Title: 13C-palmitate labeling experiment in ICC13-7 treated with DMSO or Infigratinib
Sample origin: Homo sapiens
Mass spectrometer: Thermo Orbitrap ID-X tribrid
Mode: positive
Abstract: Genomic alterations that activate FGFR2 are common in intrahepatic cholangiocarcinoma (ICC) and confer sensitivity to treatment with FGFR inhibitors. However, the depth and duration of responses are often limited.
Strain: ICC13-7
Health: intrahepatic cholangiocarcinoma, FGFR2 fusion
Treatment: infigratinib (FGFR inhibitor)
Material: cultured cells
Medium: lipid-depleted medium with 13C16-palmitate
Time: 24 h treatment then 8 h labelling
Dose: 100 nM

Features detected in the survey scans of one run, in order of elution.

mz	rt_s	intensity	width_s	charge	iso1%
308.091	798	2.9e2	19	-	-
393.136	798	2.0e2	19	-	-
392.162	798	1.7e2	28	-	-
387.010	803	1.7e2	24	-	-
392.160	812	2.6e2	64	-	-
392.124	812	2.3e2	42	-	-
324.006	822	2.6e2	29	-	-
379.123	831	3.6e2	15	-	-
365.107	831	2.8e2	19	-	-
216.014	831	1.9e2	24	-	-
393.994	831	1.2e2	24	-	-
384.176	831	1.1e2	87	-	-
206.055	841	3.1e2	35	-	-
387.011	841	2.1e2	49	-	-
337.999	841	1.1e2	39	-	-
393.120	846	2.8e2	25	-	-
379.140	851	3.4e2	35	-	-
387.174	856	1.4e2	63	-	-
389.165	856	1.4e2	45	-	-
370.157	861	4.0e2	45	-	-
393.156	861	1.6e2	35	-	-
366.166	866	2.6e2	25	-	-
353.151	871	6.2e1	30	-	-
382.877	881	3.3e2	30	-	-
397.162	881	1.1e2	35	-	-
